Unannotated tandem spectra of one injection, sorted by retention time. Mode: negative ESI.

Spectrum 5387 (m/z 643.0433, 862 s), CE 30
409.4899 31.9,
418.9975 77.0,
434.9953 35.4,
438.9897 64.2,
443.0127 35.7,
451.6633 27.1,
458.9988 82.3,
463.3480 29.7,
479.0023 100.0,
499.0080 42.6,
502.9966 41.2,
519.0012 39.0,
562.9969 30.0

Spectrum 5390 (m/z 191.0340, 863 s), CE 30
58.9932 7.0,
87.9238 4.9,
102.9472 100.0,
103.9190 5.3,
105.0157 2.5,
111.0075 2.4,
130.0166 4.7,
146.9372 33.5,
170.9875 2.8

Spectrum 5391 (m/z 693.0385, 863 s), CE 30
448.9804 33.8,
468.9896 46.6,
488.9901 64.5,
508.9987 100.0,
549.0210 46.9,
557.3257 37.4,
569.0255 34.3,
673.0413 37.9,
693.0350 64.4

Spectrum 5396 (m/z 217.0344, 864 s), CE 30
85.0125 0.8,
86.0086 7.1,
87.0052 6.3,
112.8505 0.5,
131.0123 0.6,
143.0348 1.2,
144.0313 3.1,
147.8965 0.5,
152.9959 1.0,
171.0308 2.9,
172.0274 10.4,
197.0006 0.9,
199.0250 1.4,
200.0191 2.8,
217.0329 100.0

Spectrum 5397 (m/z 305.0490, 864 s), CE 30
129.0199 3.6,
130.0166 15.8,
131.0121 9.0,
145.0285 2.8,
172.0296 2.5,
173.0268 38.7,
174.0242 100.0,
175.0192 46.0,
201.0159 2.3,
216.9874 3.2,
218.0311 2.6,
220.9830 4.8,
243.0311 7.7,
244.0257 8.6,
244.9817 9.0,
261.0432 11.2,
262.0388 12.2,
264.9906 10.3,
284.9979 5.6,
286.0416 10.5,
287.0394 43.7,
288.0336 43.0

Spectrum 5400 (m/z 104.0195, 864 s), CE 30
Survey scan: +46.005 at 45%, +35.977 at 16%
69.6931 100.0,
88.9532 20.8,
95.6372 23.8,
97.7226 41.7

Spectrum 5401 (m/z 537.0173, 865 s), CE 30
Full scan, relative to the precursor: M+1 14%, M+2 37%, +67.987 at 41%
180.8699 12.0,
190.9890 10.6,
215.1139 11.8,
344.9941 14.1,
352.9807 58.3,
356.9986 13.5,
366.9789 25.2,
372.9913 100.0,
390.9804 13.0,
392.9951 58.0,
413.0020 22.5,
416.9873 20.3,
436.9899 14.2,
456.9999 15.0

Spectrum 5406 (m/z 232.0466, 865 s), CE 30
70.9578 1.0,
86.0085 2.4,
87.0050 5.5,
99.9243 2.8,
100.0248 1.5,
101.0208 3.6,
102.0036 3.3,
102.9997 1.1,
115.9194 3.1,
116.9274 1.0,
131.0123 0.6,
143.9511 1.1,
144.9225 1.5,
187.0431 1.7,
187.8708 1.0,
200.0194 1.3,
201.0159 0.7,
204.9881 1.0,
210.9993 1.0,
212.9960 0.7,
214.0376 0.9,
232.0474 100.0

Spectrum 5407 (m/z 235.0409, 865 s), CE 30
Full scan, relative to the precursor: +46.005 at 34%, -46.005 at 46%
87.9238 8.1,
89.0042 7.5,
102.0036 16.4,
103.0006 100.0,
103.9190 12.2,
104.0196 5.5,
105.0169 7.9,
131.0109 8.0,
150.9999 10.0,
158.0109 12.1,
159.0084 18.5,
170.9857 6.5,
174.0243 18.9,
186.9994 7.1,
188.0389 27.8,
189.0361 66.7,
194.9863 14.4,
214.9948 35.7,
216.0386 6.4,
217.0329 53.5,
218.0309 75.0,
235.0416 20.7

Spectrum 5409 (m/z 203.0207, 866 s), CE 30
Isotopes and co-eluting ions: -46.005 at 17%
129.0199 7.8,
130.0166 18.6,
157.0153 34.8,
158.0108 100.0

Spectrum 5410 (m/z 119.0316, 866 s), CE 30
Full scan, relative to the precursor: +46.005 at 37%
55.9802 31.8,
70.3797 100.0,
97.7226 32.7,
102.2994 29.2,
115.2558 28.9

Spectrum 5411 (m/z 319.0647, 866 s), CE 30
130.0153 24.8,
131.0123 19.3,
173.0269 51.3,
174.0224 100.0,
175.0192 50.4,
187.0431 22.6,
188.0397 67.8,
189.0339 32.3,
214.9943 32.2,
232.9858 18.5,
244.0257 24.5,
254.9865 16.3,
270.9797 16.9,
275.0573 19.3,
276.0550 18.2,
278.9824 61.6,
287.0396 37.6,
288.0339 36.3,
298.9946 54.6,
300.0587 16.1,
301.0524 66.0,
302.0504 72.6

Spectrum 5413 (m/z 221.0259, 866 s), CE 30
71.9779 4.0,
87.9238 2.9,
89.0043 12.9,
92.9947 3.3,
103.9190 6.1,
131.0120 12.7,
137.0202 2.5,
144.0314 2.6,
145.0285 9.7,
154.9915 7.5,
157.0078 3.1,
173.0248 2.9,
174.0240 40.1,
175.0188 100.0,
176.0184 5.6,
180.9923 2.4,
185.8743 5.7,
191.0141 4.4,
200.9970 2.4,
203.0149 2.4,
221.0298 29.2

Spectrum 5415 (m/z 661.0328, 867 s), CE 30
417.0196 59.8,
421.0141 27.2,
436.9813 47.6,
456.9814 58.4,
476.9901 67.8,
497.0052 100.0,
517.0107 63.5,
520.9807 42.2,
537.0078 28.0,
581.0046 39.9,
621.0015 32.2,
641.0247 37.6,
661.0316 87.1

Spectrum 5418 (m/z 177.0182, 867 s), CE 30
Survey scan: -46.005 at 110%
72.9621 13.8,
89.8916 8.5,
92.9940 85.2,
103.9190 11.9,
111.1085 9.1,
113.0009 100.0,
130.0167 10.7,
131.0136 47.9,
132.0124 67.0,
145.0285 12.5,
156.9910 12.9,
177.0172 34.0

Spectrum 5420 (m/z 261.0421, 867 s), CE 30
129.0199 25.6,
130.0167 100.0,
131.0123 60.6,
216.0387 2.2,
217.0331 17.2,
218.0311 25.7,
219.0266 3.5,
242.0356 2.1,
243.0312 10.1,
244.0259 8.6,
261.0398 10.7

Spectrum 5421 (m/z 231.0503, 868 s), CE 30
86.0085 6.1,
87.0051 4.7,
99.9246 5.8,
101.0209 2.7,
102.0036 1.2,
115.9192 4.9,
116.9274 2.6,
143.9511 1.5,
144.9225 2.5,
170.9879 1.2,
175.9409 1.9,
182.9879 1.2,
185.8743 1.3,
186.9315 1.6,
187.8708 2.6,
190.9940 2.8,
199.0224 1.8,
200.0194 2.4,
202.9929 1.2,
210.9993 2.9,
214.0376 1.4,
231.0515 100.0

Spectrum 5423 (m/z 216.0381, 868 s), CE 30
85.0125 2.7,
86.0084 9.6,
87.0052 4.3,
130.0153 0.9,
133.0091 0.9,
143.0348 2.5,
152.9959 1.1,
156.0141 1.0,
166.9917 1.2,
170.0333 1.2,
171.0303 9.0,
176.9971 1.1,
198.0274 3.3,
199.0224 4.4,
216.0385 100.0

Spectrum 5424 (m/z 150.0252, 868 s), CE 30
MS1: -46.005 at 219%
104.0195 68.3,
105.0159 100.0,
130.0162 21.1,
131.0121 40.5,
135.8368 4.0

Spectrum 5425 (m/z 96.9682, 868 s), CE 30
78.9574 100.0,
79.9557 3.2

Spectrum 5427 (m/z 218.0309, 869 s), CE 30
86.0084 2.8,
87.0052 6.9,
130.0153 0.6,
131.0123 0.8,
144.0314 2.5,
145.0285 1.7,
172.0275 5.9,
173.0248 6.6,
200.0201 2.4,
201.0159 1.4,
218.0311 100.0

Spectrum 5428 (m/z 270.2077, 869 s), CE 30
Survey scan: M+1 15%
132.8564 1.3,
153.0354 1.1,
204.9881 2.1,
209.1912 18.8,
210.1934 2.0,
210.9993 1.3,
226.2153 1.4,
231.0050 1.8,
252.1942 2.6,
253.1807 28.9,
254.1851 2.3,
270.2071 100.0

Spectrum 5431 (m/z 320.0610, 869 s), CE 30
130.0167 30.8,
131.0123 37.1,
144.0314 15.0,
145.0285 18.1,
173.0270 20.6,
174.0242 77.9,
175.0193 100.0,
188.0397 54.3,
189.0358 56.7,
214.9943 14.0,
216.9874 15.1,
232.9824 16.3,
254.9865 26.9,
260.9957 14.9,
278.9842 24.4,
287.0396 19.2,
288.0339 31.1,
289.0334 21.5,
298.9918 19.8,
301.0521 35.5,
302.0503 73.3,
303.0488 30.7

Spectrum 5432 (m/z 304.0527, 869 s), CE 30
130.0153 15.9,
131.0123 11.0,
144.0314 9.8,
145.0285 7.6,
172.0296 12.0,
173.0269 97.2,
174.0243 100.0,
175.0192 23.1,
201.0132 6.8,
214.9943 6.0,
216.9874 9.9,
220.9830 7.1,
243.0308 16.9,
244.9830 10.0,
258.0454 7.9,
260.0464 11.6,
261.0452 18.3,
262.0386 6.9,
264.9883 13.2,
285.0435 9.6,
286.0412 42.5,
287.0398 73.0

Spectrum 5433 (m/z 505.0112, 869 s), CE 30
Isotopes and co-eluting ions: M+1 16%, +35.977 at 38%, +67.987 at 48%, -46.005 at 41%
68.9943 14.2,
72.9632 15.6,
74.8807 12.5,
113.1262 13.7,
117.1544 13.3,
164.8210 12.8,
186.7813 13.8,
236.7756 13.0,
340.9799 95.0,
350.7854 13.0,
356.9858 14.6,
360.9884 100.0,
376.9879 15.7,
378.9953 13.4,
380.9907 44.3,
384.9788 19.5,
404.9845 26.9,
424.9915 45.3,
464.9886 28.5,
484.6804 17.6,
484.9943 25.4

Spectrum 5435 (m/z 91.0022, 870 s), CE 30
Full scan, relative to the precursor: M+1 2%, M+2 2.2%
56.2165 52.9,
57.0525 50.4,
57.3516 50.7,
71.2832 100.0

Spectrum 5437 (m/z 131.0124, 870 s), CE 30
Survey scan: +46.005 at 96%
56.9166 61.7,
86.0304 61.3,
113.0076 66.8,
131.0123 100.0

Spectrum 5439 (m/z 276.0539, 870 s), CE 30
129.0202 6.6,
130.0166 68.8,
131.0123 100.0,
143.0346 3.0,
144.0314 33.2,
145.0284 46.1,
192.9895 4.5,
231.0507 6.3,
232.0472 26.7,
233.0425 17.0,
244.0296 5.0,
257.0457 2.8,
258.0450 9.1,
259.0388 3.9,
276.0553 9.7

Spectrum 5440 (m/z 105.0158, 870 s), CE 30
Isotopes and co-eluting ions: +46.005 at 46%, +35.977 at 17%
60.3643 60.7,
64.3921 50.5,
71.0958 50.4,
71.6736 100.0

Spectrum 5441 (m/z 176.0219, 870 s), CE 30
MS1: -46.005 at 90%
92.9940 17.6,
101.0913 2.7,
113.0007 23.6,
118.9646 13.6,
130.0167 7.4,
131.0137 7.1,
146.9594 100.0,
147.9631 6.0,
154.9915 4.3,
156.9910 2.9,
160.9758 9.3,
176.0229 7.5

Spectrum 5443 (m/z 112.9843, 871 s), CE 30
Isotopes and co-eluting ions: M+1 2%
68.9943 100.0,
71.3426 4.6,
112.9837 5.2

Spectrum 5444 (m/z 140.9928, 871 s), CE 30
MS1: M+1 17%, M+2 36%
56.2982 99.7,
69.3041 100.0,
102.9710 87.9

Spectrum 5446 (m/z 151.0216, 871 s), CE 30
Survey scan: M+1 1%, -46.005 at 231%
92.9275 3.6,
104.0197 20.0,
105.0159 100.0,
130.0153 9.3,
131.0125 33.4,
141.8128 3.6

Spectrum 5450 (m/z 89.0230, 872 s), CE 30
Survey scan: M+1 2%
59.0125 7.7,
65.2720 8.5,
72.9597 7.9,
89.0234 100.0

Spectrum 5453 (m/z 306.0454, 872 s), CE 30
130.0168 12.4,
131.0124 21.7,
145.0285 3.3,
173.0272 14.1,
174.0243 87.0,
175.0193 100.0,
216.9904 3.1,
218.0311 4.0,
219.0269 2.9,
243.0308 3.1,
244.0257 12.0,
245.0231 6.3,
246.9994 2.6,
261.0397 5.7,
262.0377 16.9,
263.0363 9.7,
264.9883 2.4,
266.9881 7.8,
284.9979 2.6,
287.0397 20.8,
288.0335 56.7,
289.0326 21.4

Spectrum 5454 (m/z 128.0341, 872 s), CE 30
71.7070 55.0,
78.0921 47.9,
83.2328 42.8,
90.5860 43.3,
94.1494 44.8,
97.4675 44.5,
97.7731 45.4,
99.5427 40.5,
113.2187 55.1,
120.1227 50.3,
124.4600 45.2,
128.0344 100.0

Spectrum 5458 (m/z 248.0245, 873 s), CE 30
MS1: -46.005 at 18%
70.0556 15.9,
102.0036 5.6,
102.9998 14.4,
112.9837 5.0,
117.0162 5.4,
130.0167 9.4,
131.0123 12.3,
173.0273 15.3,
174.0243 66.0,
175.0191 45.6,
183.9993 8.1,
201.0206 19.0,
202.0195 100.0,
203.0146 64.0,
217.0325 19.0,
218.0305 59.0,
219.0264 38.5,
220.0296 12.4,
221.0267 11.8,
226.9951 5.1,
228.9901 9.9,
231.0482 6.4

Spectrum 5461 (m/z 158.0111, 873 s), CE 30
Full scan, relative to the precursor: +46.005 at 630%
53.9127 2.3,
87.0052 2.2,
92.9947 3.3,
102.9869 7.2,
105.0158 2.8,
113.0019 3.1,
114.9876 10.2,
129.0199 8.1,
130.0153 98.2,
131.0124 100.0,
148.0262 2.2,
158.0110 25.2

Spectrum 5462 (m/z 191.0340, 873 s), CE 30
58.9932 6.3,
87.9238 5.6,
102.9472 100.0,
103.9190 4.6,
105.0158 2.0,
111.0073 2.6,
130.0166 3.9,
146.9373 32.8,
170.9855 2.9

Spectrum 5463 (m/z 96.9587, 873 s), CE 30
71.7911 2.5,
78.9574 89.6,
79.9557 3.2,
96.9584 100.0

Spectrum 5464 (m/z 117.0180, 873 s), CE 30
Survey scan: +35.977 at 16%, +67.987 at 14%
71.0668 19.3,
73.0284 100.0,
99.9243 38.1

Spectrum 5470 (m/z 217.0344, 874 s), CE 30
85.0125 0.9,
86.0085 7.6,
87.0051 6.2,
112.0678 0.5,
130.0167 0.9,
131.0123 0.5,
133.0091 0.8,
136.9275 0.5,
143.0365 0.9,
144.0314 3.9,
152.9959 0.6,
171.0302 3.3,
172.0272 12.1,
199.0223 1.7,
200.0197 3.9,
217.0329 100.0

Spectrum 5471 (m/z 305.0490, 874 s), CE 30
93.0330 3.9,
130.0153 16.4,
131.0122 14.9,
145.0285 6.9,
154.9915 3.5,
173.0271 40.3,
174.0222 100.0,
175.0193 48.1,
181.0061 4.2,
185.0597 11.8,
220.9830 4.1,
243.0316 8.9,
244.0287 10.2,
244.9830 9.7,
259.0747 7.2,
261.0921 34.4,
262.0387 13.2,
264.9860 9.2,
284.9933 6.7,
286.0420 9.8,
287.0395 54.0,
288.0338 48.3

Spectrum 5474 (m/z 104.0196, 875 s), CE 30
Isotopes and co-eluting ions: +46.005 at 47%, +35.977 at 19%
72.1124 100.0,
87.7200 97.3,
92.0108 87.2,
96.0243 85.1

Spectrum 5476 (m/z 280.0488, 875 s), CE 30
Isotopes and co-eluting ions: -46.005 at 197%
72.9585 10.5,
76.0792 9.3,
130.0171 57.9,
131.0125 99.5,
132.0626 10.0,
133.0164 12.4,
148.0262 45.5,
149.0235 53.6,
172.8286 10.8,
192.9874 10.4,
197.0032 11.7,
214.8508 11.2,
217.0329 23.1,
218.0311 100.0,
219.0269 36.6,
240.2589 13.6,
240.9882 21.9,
244.0293 12.6,
250.2079 10.6,
257.1357 10.3,
260.9757 13.8

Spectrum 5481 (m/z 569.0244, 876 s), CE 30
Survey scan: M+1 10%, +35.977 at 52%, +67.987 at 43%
59.9382 17.6,
75.0950 15.8,
95.9494 18.2,
297.9695 18.2,
364.9865 79.4,
378.9814 22.4,
384.9916 100.0,
404.9939 80.3,
424.9998 55.9,
428.9830 28.8,
448.9894 32.5,
468.9992 32.2,
508.9878 26.4,
531.7354 21.4

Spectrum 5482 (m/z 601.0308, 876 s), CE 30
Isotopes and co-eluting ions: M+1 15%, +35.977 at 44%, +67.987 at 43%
152.1522 13.6,
220.9519 12.8,
227.2548 16.1,
260.0226 16.0,
302.9837 14.7,
376.9809 49.2,
396.9869 100.0,
416.9953 41.7,
436.9986 25.6,
457.0092 19.1,
499.0186 19.8,
546.6615 16.1

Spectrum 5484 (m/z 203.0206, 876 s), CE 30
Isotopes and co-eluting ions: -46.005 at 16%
129.0198 6.8,
130.0167 19.3,
157.0152 35.7,
158.0108 100.0,
160.0268 2.1

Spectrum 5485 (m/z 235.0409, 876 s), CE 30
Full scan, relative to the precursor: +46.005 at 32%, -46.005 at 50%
89.0042 8.7,
102.0036 23.1,
102.9997 100.0,
103.9190 13.2,
104.0196 8.6,
105.0158 6.5,
131.0123 5.4,
150.9999 11.2,
158.0109 7.8,
159.0084 18.8,
170.9857 5.6,
173.0270 8.3,
174.0243 18.2,
175.0193 6.0,
188.0398 25.5,
189.0360 70.3,
194.9863 11.6,
214.9946 29.5,
216.0356 8.1,
217.0328 51.6,
218.0312 77.8,
235.0434 18.7

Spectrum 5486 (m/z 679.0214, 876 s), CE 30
408.9873 35.0,
414.9995 100.0,
435.0039 81.4,
453.0047 34.3,
455.0233 59.6,
475.0200 71.2,
495.0143 54.3,
514.9872 75.6,
534.9951 37.0,
579.0172 38.0,
613.3376 36.7

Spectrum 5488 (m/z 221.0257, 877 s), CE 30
58.9931 2.6,
89.0037 11.5,
103.9190 9.2,
113.0008 2.5,
130.0153 3.3,
131.0122 11.6,
145.0285 7.3,
154.9915 3.8,
157.0078 3.4,
174.0239 31.3,
175.0191 100.0,
176.0175 8.5,
185.8743 3.5,
191.0141 4.3,
203.0149 4.3,
221.0267 23.5

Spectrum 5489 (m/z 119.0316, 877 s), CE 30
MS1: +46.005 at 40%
51.2477 25.2,
70.3814 100.0,
80.2883 24.1

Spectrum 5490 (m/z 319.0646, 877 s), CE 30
130.0167 42.9,
145.0285 16.8,
173.0270 44.9,
174.0241 100.0,
175.0197 57.4,
187.0431 29.0,
188.0393 71.9,
189.0364 37.2,
214.9943 46.7,
232.9858 16.0,
244.0293 34.5,
258.9995 19.0,
275.0573 17.7,
276.0550 14.1,
278.9833 56.0,
287.0396 40.9,
288.0339 25.7,
290.9821 14.0,
298.9918 38.8,
300.0637 19.0,
301.0559 57.0,
302.0510 73.0

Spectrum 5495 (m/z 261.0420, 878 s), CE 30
129.0198 28.6,
130.0166 100.0,
131.0123 67.0,
216.0385 2.8,
217.0330 16.6,
218.0310 27.8,
219.0267 4.5,
243.0310 11.3,
244.0257 8.8,
261.0436 10.0

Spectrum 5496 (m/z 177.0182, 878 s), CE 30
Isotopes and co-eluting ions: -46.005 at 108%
52.9068 9.4,
72.9609 10.2,
92.9939 89.6,
103.9190 10.3,
113.0010 100.0,
115.0190 19.2,
131.0131 47.3,
132.0123 74.0,
133.0076 11.6,
137.0005 10.9,
156.9910 12.6,
177.0172 38.0

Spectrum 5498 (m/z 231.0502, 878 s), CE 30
86.0086 5.6,
87.0052 5.8,
99.9243 4.0,
101.0209 4.0,
115.9194 4.6,
116.9274 2.5,
143.9511 2.1,
144.9225 1.3,
182.9879 1.1,
186.9315 1.2,
187.9392 1.4,
190.9915 2.4,
200.0194 1.6,
210.9993 2.3,
214.0347 1.6,
231.0515 100.0

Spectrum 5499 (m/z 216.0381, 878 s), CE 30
55.9032 1.0,
85.0125 2.9,
86.0084 11.4,
87.0051 5.2,
143.0348 2.3,
152.9959 1.7,
170.0354 1.6,
171.0305 9.2,
173.0270 1.1,
176.9949 1.0,
194.9862 1.3,
197.0032 2.3,
198.0274 2.4,
199.0228 5.3,
216.0386 100.0

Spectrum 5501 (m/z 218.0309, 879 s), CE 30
86.0086 2.4,
87.0052 6.6,
131.0123 0.5,
144.0314 1.8,
145.0283 2.0,
171.0303 0.8,
172.0273 7.5,
173.0245 7.6,
200.0193 2.1,
201.0159 1.3,
218.0311 100.0

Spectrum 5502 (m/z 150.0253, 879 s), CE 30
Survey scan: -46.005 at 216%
104.0195 55.8,
105.0159 100.0,
106.9877 3.7,
129.0199 3.3,
130.0165 23.4,
131.0119 32.3

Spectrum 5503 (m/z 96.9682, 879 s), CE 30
78.9574 100.0,
79.9557 4.5

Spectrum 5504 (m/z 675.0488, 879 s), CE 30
401.2383 28.5,
402.9898 29.9,
423.0040 35.0,
430.9873 43.8,
450.9994 100.0,
466.9922 48.7,
470.9998 65.1,
490.9962 65.9,
510.9978 76.3,
531.0034 72.2,
551.0153 40.2

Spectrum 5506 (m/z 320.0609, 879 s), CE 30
130.0167 14.9,
131.0123 31.8,
173.0270 21.5,
174.0244 100.0,
175.0190 91.1,
188.0397 59.8,
189.0359 50.3,
214.9943 22.3,
236.9969 18.6,
254.9865 24.3,
258.9995 18.1,
260.9957 17.7,
276.0550 33.3,
277.0496 16.6,
278.9842 25.4,
287.0396 13.5,
288.0339 36.0,
289.0334 16.0,
298.9918 14.7,
301.0571 37.0,
302.0499 88.7,
303.0488 40.2

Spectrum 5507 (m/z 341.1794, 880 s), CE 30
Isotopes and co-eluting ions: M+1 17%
73.9847 1.0,
126.9476 1.0,
216.9909 5.1,
236.9967 8.9,
254.9865 7.9,
257.0028 2.3,
260.9957 2.1,
280.9838 2.2,
292.9838 1.1,
300.9927 3.4,
308.8399 1.1,
320.9753 5.9,
341.1787 100.0

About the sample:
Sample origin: Homo sapiens
Instrument: Agilent 6545 QTOF
Extract: 80% methanol
Material: breast cancer cells
Strain: MDA-MB-231
Genotype: KDM2B knockdown (shKDM2B)
Run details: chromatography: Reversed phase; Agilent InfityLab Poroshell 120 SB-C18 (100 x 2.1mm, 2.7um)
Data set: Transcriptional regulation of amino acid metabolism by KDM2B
